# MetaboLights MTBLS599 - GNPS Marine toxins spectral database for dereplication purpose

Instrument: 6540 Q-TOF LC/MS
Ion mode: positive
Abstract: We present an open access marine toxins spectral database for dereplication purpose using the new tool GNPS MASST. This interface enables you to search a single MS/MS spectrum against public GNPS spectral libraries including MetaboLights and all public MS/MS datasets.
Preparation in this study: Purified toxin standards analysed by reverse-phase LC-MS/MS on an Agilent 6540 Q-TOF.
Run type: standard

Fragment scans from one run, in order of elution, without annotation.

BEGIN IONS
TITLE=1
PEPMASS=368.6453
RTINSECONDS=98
62.9221 100
64.9202 43
65.0316 7
67.0468 10
77.0302 20
79.0452 12
91.0437 10
158.9471 29
164.1264 20
174.9200 8
END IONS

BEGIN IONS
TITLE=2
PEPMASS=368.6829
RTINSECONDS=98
62.9284 100
64.9266 39
64.9771 9
65.0385 8
67.0541 19
77.0376 18
79.0532 8
81.0691 9
158.9622 32
164.1431 16
END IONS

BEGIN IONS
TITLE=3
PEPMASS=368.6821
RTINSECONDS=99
62.9285 100
64.9266 42
77.0377 23
79.0537 11
91.0536 13
95.0854 7
158.9627 32
164.1415 21
174.9381 7
190.9096 8
END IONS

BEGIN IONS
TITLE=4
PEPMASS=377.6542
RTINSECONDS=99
62.9227 100
64.9205 41
65.0318 7
67.0479 8
77.0312 18
79.0457 13
91.0446 9
105.0596 6
158.9475 28
164.1272 15
END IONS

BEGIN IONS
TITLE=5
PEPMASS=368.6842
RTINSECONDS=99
62.9285 100
64.9270 46
65.0380 8
67.0537 10
77.0375 14
81.0680 7
91.0538 13
105.0696 6
158.9631 36
164.1412 21
END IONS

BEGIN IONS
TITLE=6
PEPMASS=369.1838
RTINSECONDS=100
62.9285 100
64.9266 39
67.0532 11
70.0651 7
77.0377 20
79.0544 8
91.0527 12
158.9624 34
164.1423 14
174.9370 9
END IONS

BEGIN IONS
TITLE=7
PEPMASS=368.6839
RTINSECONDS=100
62.9284 100
64.9265 45
65.0374 10
67.0538 12
77.0377 21
79.0533 9
91.0531 12
158.9634 32
164.1409 15
174.9368 8
END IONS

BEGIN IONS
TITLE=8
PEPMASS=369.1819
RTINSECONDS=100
62.9285 100
64.9265 35
64.9765 9
65.0375 7
67.0532 14
77.0383 17
91.0530 11
158.9630 33
164.1418 19
190.9103 7
END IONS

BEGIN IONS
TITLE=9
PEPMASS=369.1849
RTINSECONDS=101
62.9282 100
64.9264 37
67.0533 16
77.0379 18
79.0534 13
81.0699 7
91.0532 15
158.9627 29
164.1420 17
174.9362 11
END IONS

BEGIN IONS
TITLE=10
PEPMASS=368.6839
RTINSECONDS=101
62.9283 100
64.9263 36
65.0386 7
67.0530 11
77.0380 14
79.0534 10
91.0536 14
158.9625 27
164.1419 21
174.9365 8
END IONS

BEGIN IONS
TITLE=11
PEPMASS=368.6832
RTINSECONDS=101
62.9285 100
64.9259 47
67.0538 11
77.0383 23
79.0532 11
81.0689 9
91.0527 13
158.9624 35
164.1423 19
174.9370 7
END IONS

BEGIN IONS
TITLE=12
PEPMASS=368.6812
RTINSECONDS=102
62.9282 100
64.9265 36
65.0384 7
67.0535 9
77.0381 21
79.0534 10
81.0697 7
91.0539 9
158.9628 26
164.1418 22
END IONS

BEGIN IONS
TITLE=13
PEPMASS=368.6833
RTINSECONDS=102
62.9285 100
64.9263 35
65.0383 11
77.0380 23
79.0534 15
91.0535 9
105.0687 8
158.9626 36
164.1418 16
190.9101 10
END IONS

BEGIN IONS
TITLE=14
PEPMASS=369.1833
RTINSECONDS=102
62.9285 100
64.9266 36
65.0383 9
67.0530 10
77.0379 23
79.0533 10
91.0535 12
158.9632 33
164.1427 18
174.9363 8
END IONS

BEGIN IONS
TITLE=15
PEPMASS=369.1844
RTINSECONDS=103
62.9285 100
64.9264 43
65.0376 8
67.0532 11
77.0381 25
79.0530 9
81.0696 8
91.0532 13
158.9627 33
164.1419 16
END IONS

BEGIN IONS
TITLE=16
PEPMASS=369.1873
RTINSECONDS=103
62.9283 100
64.9263 48
65.0379 10
67.0538 11
77.0375 23
79.0536 13
81.0700 8
91.0536 11
158.9630 32
164.1415 19
END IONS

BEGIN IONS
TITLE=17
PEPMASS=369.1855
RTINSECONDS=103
62.9285 100
64.9266 40
67.0532 15
77.0380 21
79.0538 12
81.0691 8
91.0533 14
158.9633 32
164.1416 17
174.9371 8
END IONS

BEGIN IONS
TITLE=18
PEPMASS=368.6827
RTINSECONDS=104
62.9281 100
64.9264 43
65.0385 10
67.0537 12
77.0381 22
79.0541 17
91.0535 15
158.9618 31
164.1422 18
190.9097 9
END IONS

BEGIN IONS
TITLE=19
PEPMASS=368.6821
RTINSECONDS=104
62.9283 100
64.9263 46
65.0379 9
67.0535 13
77.0374 24
79.0537 9
81.0683 8
91.0528 16
158.9620 24
164.1417 19
END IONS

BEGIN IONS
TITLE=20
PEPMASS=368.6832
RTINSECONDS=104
62.9284 100
64.9265 38
67.0539 13
72.9370 5
77.0379 26
79.0542 9
81.0693 9
91.0532 16
158.9626 31
164.1418 18
END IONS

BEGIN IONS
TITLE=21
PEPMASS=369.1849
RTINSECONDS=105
62.9283 100
64.9266 43
65.0372 7
67.0532 11
77.0377 16
79.0530 10
91.0531 17
158.9632 34
164.1417 16
174.9376 8
END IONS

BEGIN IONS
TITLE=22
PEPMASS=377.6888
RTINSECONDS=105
62.9283 100
64.9263 42
65.0379 11
67.0534 13
77.0381 24
79.0534 13
91.0536 19
158.9634 37
164.1424 21
190.9102 10
END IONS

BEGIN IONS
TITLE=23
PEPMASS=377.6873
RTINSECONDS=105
62.9285 100
64.9265 44
67.0540 10
77.0382 25
79.0536 13
81.0700 9
91.0535 11
95.0849 8
158.9630 36
164.1415 18
END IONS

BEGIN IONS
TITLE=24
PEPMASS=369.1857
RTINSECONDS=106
62.9283 100
64.9263 49
65.0383 11
67.0536 12
77.0374 21
79.0531 10
81.0687 8
91.0537 8
158.9631 36
164.1421 19
END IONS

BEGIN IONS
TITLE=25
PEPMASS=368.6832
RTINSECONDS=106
62.9284 100
64.9266 43
65.0375 8
67.0537 10
77.0381 24
79.0543 9
91.0537 13
93.0689 7
158.9628 36
164.1419 18
END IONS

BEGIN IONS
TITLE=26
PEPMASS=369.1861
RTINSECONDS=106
62.9283 100
64.9265 50
65.0383 15
67.0538 9
77.0380 19
79.0538 14
81.0680 9
91.0534 19
158.9633 33
164.1414 20
END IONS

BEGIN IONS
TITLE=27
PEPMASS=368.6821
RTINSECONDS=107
62.9282 100
64.9264 34
67.0535 9
77.0380 23
79.0531 9
81.0684 11
91.0533 13
158.9634 23
164.1420 17
190.9101 8
END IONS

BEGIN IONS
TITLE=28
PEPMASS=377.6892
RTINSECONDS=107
62.9284 100
64.9266 44
67.0536 8
77.0379 25
79.0535 10
81.0685 7
91.0533 14
105.0692 8
158.9626 38
164.1431 15
END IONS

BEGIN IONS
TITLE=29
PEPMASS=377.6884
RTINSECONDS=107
62.9282 100
64.9264 47
65.0379 9
77.0378 20
79.0536 10
91.0534 15
158.9631 36
164.1420 20
174.9369 8
190.9100 8
END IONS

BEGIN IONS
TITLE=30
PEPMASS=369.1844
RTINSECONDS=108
62.9284 100
64.9264 31
67.0537 7
77.0380 17
79.0538 16
89.0578 7
91.0537 11
158.9629 31
164.1420 18
174.9365 8
END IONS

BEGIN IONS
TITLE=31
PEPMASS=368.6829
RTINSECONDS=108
62.9284 100
64.9266 44
67.0534 10
77.0381 17
79.0527 9
91.0537 11
93.0685 7
105.0687 7
158.9628 29
164.1424 18
END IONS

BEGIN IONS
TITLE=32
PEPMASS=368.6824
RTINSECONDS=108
62.9283 100
64.9265 44
65.0383 9
77.0376 20
79.0532 11
91.0534 11
158.9628 28
164.1425 18
174.9375 9
190.9108 8
END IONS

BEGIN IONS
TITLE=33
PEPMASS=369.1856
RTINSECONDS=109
62.9284 100
64.9263 47
65.0383 12
67.0533 14
77.0381 30
79.0522 12
81.0688 11
91.0538 20
158.9626 33
164.1418 21
END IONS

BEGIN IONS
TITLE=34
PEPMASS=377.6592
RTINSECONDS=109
62.9235 100
64.9216 45
65.0327 10
67.0484 15
77.0323 31
79.0473 9
91.0467 13
158.9507 45
164.1295 25
190.8953 9
END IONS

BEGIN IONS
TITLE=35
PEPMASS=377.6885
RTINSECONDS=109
62.9284 100
64.9264 41
65.0378 11
77.0379 32
79.0534 9
81.0687 8
91.0534 12
158.9627 28
164.1418 26
190.9094 10
END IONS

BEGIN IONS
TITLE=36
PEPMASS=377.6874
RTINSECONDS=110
62.9284 100
64.9262 43
67.0529 9
77.0378 21
79.0535 15
81.0697 11
91.0534 13
105.0675 7
158.9626 35
164.1420 30
END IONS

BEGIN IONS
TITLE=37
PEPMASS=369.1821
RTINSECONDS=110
62.9286 100
64.9263 35
65.0377 19
67.0530 14
77.0379 37
79.0528 11
91.0526 11
158.9621 21
164.1418 31
190.9111 10
END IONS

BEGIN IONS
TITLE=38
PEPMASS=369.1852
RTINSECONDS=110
62.9282 100
64.9267 42
65.0378 10
67.0542 21
77.0368 35
79.0536 13
81.0679 11
91.0533 17
158.9629 21
164.1423 32
END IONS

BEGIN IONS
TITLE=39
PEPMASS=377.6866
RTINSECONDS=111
62.9286 100
64.9263 40
65.0377 10
67.0534 9
72.9371 9
77.0374 29
79.0527 16
91.0536 18
158.9627 19
164.1425 32
END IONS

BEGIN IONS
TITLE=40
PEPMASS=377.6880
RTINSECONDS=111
62.9286 100
64.9263 38
67.0539 17
77.0376 24
79.0535 18
81.0690 11
91.0530 18
158.9638 14
164.1418 32
190.9109 9
END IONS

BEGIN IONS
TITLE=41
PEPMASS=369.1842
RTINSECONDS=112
62.9284 100
64.9264 36
67.0531 19
77.0378 40
79.0532 14
89.0584 12
91.0522 22
158.9634 12
164.1422 37
190.9103 14
END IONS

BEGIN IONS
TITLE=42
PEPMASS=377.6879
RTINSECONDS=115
62.9282 100
64.9263 46
67.0535 11
77.0378 30
79.0529 18
81.0691 14
90.9755 10
91.0532 15
123.0800 9
164.1419 49
END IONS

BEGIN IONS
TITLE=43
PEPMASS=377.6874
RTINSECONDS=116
62.9286 100
64.9263 41
65.0390 12
77.0378 37
79.0537 18
81.0687 12
89.0590 11
91.0523 18
164.1423 37
190.9101 12
END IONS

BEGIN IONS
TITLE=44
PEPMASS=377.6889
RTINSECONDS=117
62.9283 100
64.9263 36
65.0379 12
67.0524 21
69.0693 11
70.0641 8
77.0380 33
79.0525 18
91.0536 20
164.1425 43
END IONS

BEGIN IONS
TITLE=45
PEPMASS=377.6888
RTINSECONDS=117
62.9283 100
64.9262 47
67.0529 14
77.0380 31
81.0692 11
90.9749 10
91.0536 14
105.0686 12
164.1429 47
190.9112 12
END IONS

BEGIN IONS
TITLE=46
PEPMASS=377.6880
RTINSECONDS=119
62.9284 100
64.9266 39
67.0534 12
77.0376 25
79.0534 14
91.0538 19
105.0693 10
107.0838 9
164.1423 47
190.9098 9
END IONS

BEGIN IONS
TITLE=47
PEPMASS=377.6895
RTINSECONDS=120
62.9284 100
64.9269 32
65.0376 15
67.0530 16
77.0375 32
79.0535 19
81.0697 10
91.0534 21
93.0690 10
164.1417 45
END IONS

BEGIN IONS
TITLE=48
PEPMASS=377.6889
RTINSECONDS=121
62.9285 100
64.9265 37
65.0373 10
67.0540 17
77.0380 34
79.0527 11
89.0588 12
90.9758 12
91.0532 18
164.1422 55
END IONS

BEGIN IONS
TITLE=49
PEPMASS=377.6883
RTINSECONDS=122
62.9285 100
64.9262 37
67.0538 12
77.0380 27
79.0536 13
90.9751 10
91.0534 15
93.0694 12
105.0678 13
164.1428 60
END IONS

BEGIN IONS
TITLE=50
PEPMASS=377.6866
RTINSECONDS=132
62.9284 100
64.9267 41
65.0382 15
67.0534 19
77.0381 41
79.0532 13
87.0435 11
91.0530 19
123.0802 13
164.1419 64
END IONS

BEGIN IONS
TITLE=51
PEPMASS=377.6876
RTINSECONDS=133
62.9284 100
64.9260 40
65.0370 14
67.0537 14
77.0378 25
79.0537 23
90.9758 15
91.0534 15
164.1415 76
190.9104 13
END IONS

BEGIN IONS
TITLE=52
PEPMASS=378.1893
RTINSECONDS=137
62.9283 65
64.9265 30
67.0533 17
73.0281 11
77.0378 31
79.0534 14
81.0692 15
91.0528 16
164.1422 100
177.1494 11
END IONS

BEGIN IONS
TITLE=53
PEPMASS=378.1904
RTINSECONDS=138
62.9283 75
64.9269 39
67.0532 21
69.0693 13
73.0273 15
77.0382 30
79.0534 24
91.0523 13
105.0692 15
164.1422 100
END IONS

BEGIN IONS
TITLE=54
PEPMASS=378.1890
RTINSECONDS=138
62.9283 65
64.9260 34
67.0532 15
77.0381 27
79.0536 18
91.0531 17
93.0695 11
95.0852 10
164.1423 100
165.1466 10
END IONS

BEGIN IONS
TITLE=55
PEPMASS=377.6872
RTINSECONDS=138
62.9283 61
64.9264 26
65.0380 13
67.0533 14
77.0378 24
79.0533 16
90.9754 14
91.0533 20
164.1422 100
165.1456 15
END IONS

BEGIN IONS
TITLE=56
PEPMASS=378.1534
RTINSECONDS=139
62.9222 78
64.9203 30
65.0310 15
67.0466 14
77.0300 29
79.0461 19
81.0606 19
91.0444 14
164.1266 100
165.1300 16
END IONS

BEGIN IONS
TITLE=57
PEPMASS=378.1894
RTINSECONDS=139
62.9285 62
64.9263 24
67.0537 14
77.0379 28
79.0531 19
91.0537 17
105.0679 9
164.1422 100
165.1459 11
190.9105 10
END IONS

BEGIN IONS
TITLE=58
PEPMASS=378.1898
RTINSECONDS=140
62.9286 46
64.9262 24
67.0533 13
77.0377 22
79.0533 8
81.0687 8
91.0535 10
164.1424 100
165.1456 12
177.1500 10
END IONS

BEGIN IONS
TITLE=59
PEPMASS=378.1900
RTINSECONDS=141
62.9284 40
64.9262 18
67.0536 10
77.0376 18
79.0543 10
91.0534 11
164.1421 100
165.1449 13
177.1494 10
206.1897 8
END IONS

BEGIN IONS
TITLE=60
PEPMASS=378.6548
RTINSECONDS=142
62.9224 28
64.9202 13
65.0313 7
67.0471 8
77.0306 16
91.0448 11
164.1266 100
165.1295 10
177.1335 7
230.1680 7
END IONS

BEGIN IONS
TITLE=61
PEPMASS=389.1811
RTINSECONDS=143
62.9283 22
64.9262 7
67.0532 5
77.0379 13
91.0538 7
107.0851 5
164.1423 100
165.1453 14
177.1489 6
204.1727 4
END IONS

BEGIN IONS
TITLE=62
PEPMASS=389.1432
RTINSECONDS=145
62.9222 6
77.0303 3
107.0738 3
164.1264 100
165.1292 10
177.1325 6
204.1528 4
206.1679 5
220.1828 5
230.1662 5
END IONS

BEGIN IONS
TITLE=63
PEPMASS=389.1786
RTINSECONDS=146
62.9282 7
64.9264 3
77.0377 4
164.1425 100
165.1459 11
177.1495 7
204.1739 4
206.1889 4
220.2045 5
230.1891 3
END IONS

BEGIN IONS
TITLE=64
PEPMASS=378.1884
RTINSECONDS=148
62.9283 40
64.9261 15
67.0534 13
73.0278 8
77.0382 24
79.0523 9
81.0695 11
91.0532 11
164.1420 100
165.1451 9
END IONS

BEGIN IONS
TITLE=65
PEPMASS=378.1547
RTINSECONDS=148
62.9229 75
64.9207 35
65.0320 16
67.0475 23
77.0308 30
79.0464 15
91.0452 18
105.0584 11
164.1278 100
165.1313 13
END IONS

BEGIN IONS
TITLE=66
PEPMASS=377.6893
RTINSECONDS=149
62.9280 87
64.9265 40
67.0530 19
71.0493 16
77.0378 43
79.0532 31
81.0688 17
91.0530 17
93.0693 15
164.1420 100
END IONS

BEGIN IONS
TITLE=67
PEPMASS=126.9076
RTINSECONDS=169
62.9226 100
64.9204 30
65.0323 15
67.0472 18
69.0625 11
71.0413 14
77.0302 39
79.0465 17
91.0451 20
123.0677 13
END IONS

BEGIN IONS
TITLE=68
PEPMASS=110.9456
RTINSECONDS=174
62.9283 100
64.9265 42
67.0536 26
77.0377 42
79.0534 25
81.0698 17
89.0586 18
91.0536 26
93.0683 14
105.0686 14
END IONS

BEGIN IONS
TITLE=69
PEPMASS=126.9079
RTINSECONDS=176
62.9225 100
64.9205 38
65.0322 18
67.0470 26
71.0420 18
77.0300 42
79.0460 32
81.0612 19
91.0447 28
93.0602 21
END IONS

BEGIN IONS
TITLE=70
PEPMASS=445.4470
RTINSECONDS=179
62.9285 100
64.9263 39
65.0377 15
67.0529 22
71.0489 17
77.0381 37
79.0533 21
89.0583 16
91.0531 29
95.0846 15
END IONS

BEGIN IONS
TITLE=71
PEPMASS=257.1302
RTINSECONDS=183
62.9284 100
64.9261 42
67.0536 26
69.0682 20
71.0485 17
77.0376 43
79.0532 24
81.0689 20
89.0600 17
91.0534 29
END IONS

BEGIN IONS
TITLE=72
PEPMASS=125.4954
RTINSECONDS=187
62.9285 100
64.9262 45
65.0374 16
67.0531 25
71.0482 21
77.0379 46
79.0538 18
81.0691 18
91.0537 21
123.0795 16
END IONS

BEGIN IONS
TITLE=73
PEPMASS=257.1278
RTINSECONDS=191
62.9284 100
64.9267 38
65.0385 19
67.0530 23
71.0488 20
77.0379 43
79.0537 32
87.0435 19
89.0581 20
91.0535 35
END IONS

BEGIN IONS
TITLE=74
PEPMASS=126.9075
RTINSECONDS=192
62.9225 100
64.9202 38
67.0472 23
71.0411 17
77.0308 41
79.0466 23
81.0611 22
89.0505 22
91.0451 28
123.0680 19
END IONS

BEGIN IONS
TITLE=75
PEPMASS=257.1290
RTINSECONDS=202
62.9282 100
64.9267 31
65.0381 23
67.0536 29
69.0697 17
77.0376 46
79.0532 21
81.0692 17
87.0429 24
91.0531 36
END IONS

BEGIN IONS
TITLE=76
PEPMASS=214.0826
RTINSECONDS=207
62.9227 100
64.9204 36
67.0473 22
71.0419 17
77.0305 34
79.0465 27
89.0512 26
91.0450 24
93.0604 19
123.0682 21
END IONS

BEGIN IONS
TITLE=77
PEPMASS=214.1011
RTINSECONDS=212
62.9284 100
64.9267 38
67.0531 23
71.0483 25
77.0380 45
79.0528 35
81.0689 21
89.0590 24
91.0529 24
95.0844 17
END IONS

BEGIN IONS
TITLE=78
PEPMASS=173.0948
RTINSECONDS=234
62.9284 84
64.9266 39
67.0536 42
70.0645 100
77.0376 39
79.0537 32
81.0686 37
88.0753 34
89.0593 40
91.0533 41
END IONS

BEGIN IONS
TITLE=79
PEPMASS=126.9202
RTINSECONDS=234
62.9282 96
64.9260 36
67.0527 35
70.0643 100
73.0278 29
77.0381 44
79.0534 29
81.0694 37
88.0753 27
91.0535 29
END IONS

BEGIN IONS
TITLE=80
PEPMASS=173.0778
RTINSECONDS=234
62.9223 74
64.9199 37
67.0472 37
69.0626 27
70.0578 100
77.0304 51
81.0610 30
88.0660 28
89.0506 29
91.0436 30
END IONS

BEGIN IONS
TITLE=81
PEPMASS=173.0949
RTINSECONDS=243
62.9283 70
64.9263 31
67.0534 31
70.0645 100
71.0484 27
77.0379 51
79.0541 31
81.0691 28
88.0749 28
89.0594 53
END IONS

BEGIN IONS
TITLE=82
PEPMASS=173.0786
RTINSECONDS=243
62.9223 87
64.9201 43
67.0470 29
70.0576 100
77.0302 41
79.0457 26
88.0662 28
89.0503 52
91.0443 31
95.0750 27
END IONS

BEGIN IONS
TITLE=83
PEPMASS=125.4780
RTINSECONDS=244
62.9285 48
64.9262 27
67.0538 15
70.0645 100
77.0378 31
79.0536 21
81.0690 19
88.0747 24
89.0586 37
91.0534 22
END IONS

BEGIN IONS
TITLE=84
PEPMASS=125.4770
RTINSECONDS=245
62.9284 48
64.9268 21
67.0538 18
70.0644 100
77.0379 28
79.0536 13
87.0436 12
88.0750 26
89.0585 26
91.0531 14
END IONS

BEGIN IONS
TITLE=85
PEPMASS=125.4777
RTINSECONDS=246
62.9287 57
64.9268 30
67.0536 28
70.0647 100
77.0380 33
79.0535 32
81.0688 23
88.0750 32
89.0590 44
91.0532 29
END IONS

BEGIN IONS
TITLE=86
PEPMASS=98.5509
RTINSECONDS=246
62.9282 73
64.9266 29
67.0537 27
69.0694 25
70.0645 100
77.0379 41
79.0540 21
88.0744 33
89.0589 45
91.0531 23
END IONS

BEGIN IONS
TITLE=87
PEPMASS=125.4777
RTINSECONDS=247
62.9283 68
64.9265 30
67.0541 25
69.0692 23
70.0648 100
71.0480 21
77.0379 46
88.0750 34
89.0591 51
91.0532 27
END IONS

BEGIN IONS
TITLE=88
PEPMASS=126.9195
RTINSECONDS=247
62.9283 48
64.9266 28
67.0534 31
69.0696 19
70.0645 100
77.0383 35
79.0537 19
88.0749 27
89.0592 48
91.0530 27
END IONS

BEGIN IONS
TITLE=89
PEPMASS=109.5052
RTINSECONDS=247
62.9285 49
64.9263 19
67.0537 21
70.0647 100
77.0382 25
81.0690 21
87.0432 20
88.0744 27
89.0589 42
91.0530 27
END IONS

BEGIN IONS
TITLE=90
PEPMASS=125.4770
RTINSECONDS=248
62.9284 48
64.9263 22
67.0533 23
70.0646 100
71.0484 19
77.0386 28
79.0539 20
81.0692 19
88.0750 39
89.0587 39
END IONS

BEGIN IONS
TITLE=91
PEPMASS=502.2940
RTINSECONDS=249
62.9284 58
64.9267 25
67.0536 28
70.0644 100
73.0277 20
77.0382 34
87.0428 21
88.0747 41
89.0588 41
91.0535 21
END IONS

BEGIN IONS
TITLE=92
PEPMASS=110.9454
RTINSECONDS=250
62.9283 58
64.9267 27
67.0535 29
70.0647 100
77.0380 34
79.0536 18
81.0687 24
88.0752 40
89.0593 39
91.0539 23
END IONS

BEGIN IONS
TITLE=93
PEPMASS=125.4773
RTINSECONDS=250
62.9282 72
64.9267 30
67.0537 34
70.0644 100
73.0275 32
77.0379 42
79.0536 27
88.0750 49
89.0594 68
91.0538 31
END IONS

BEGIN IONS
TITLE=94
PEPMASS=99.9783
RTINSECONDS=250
62.9284 81
64.9263 30
67.0539 42
70.0646 100
73.0276 34
77.0378 45
79.0534 27
81.0689 24
87.0434 27
89.0591 53
END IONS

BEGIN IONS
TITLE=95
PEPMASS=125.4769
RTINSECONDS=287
62.9283 57
67.0535 40
70.0646 100
73.0280 46
77.0375 38
81.0694 36
88.0741 39
89.0586 54
91.0539 33
98.9834 36
END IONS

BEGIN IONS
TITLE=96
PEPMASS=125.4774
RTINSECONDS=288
62.9283 54
67.0535 34
70.0647 100
73.0280 48
77.0379 37
80.9726 33
87.0436 31
88.0751 56
89.0590 64
98.9830 50
END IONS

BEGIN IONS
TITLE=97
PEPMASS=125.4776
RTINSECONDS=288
62.9284 48
67.0535 41
69.0693 29
70.0644 100
73.0281 28
77.0377 34
80.9726 37
88.0749 48
89.0588 72
98.9835 66
END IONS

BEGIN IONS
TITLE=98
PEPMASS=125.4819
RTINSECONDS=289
62.9284 66
67.0537 41
70.0640 100
73.0278 45
77.0380 37
79.0536 34
80.9730 67
88.0744 53
89.0593 67
98.9832 100
END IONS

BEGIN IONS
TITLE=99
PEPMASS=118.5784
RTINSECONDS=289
62.9283 46
67.0532 33
69.0685 26
70.0645 100
73.0276 36
77.0385 29
80.9729 65
88.0750 47
89.0595 56
98.9835 86
END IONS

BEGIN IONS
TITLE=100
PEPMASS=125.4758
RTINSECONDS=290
62.9285 24
67.0536 18
70.0644 35
77.0377 17
80.9728 57
81.0691 13
88.0750 13
89.0589 28
91.0534 13
98.9836 100
END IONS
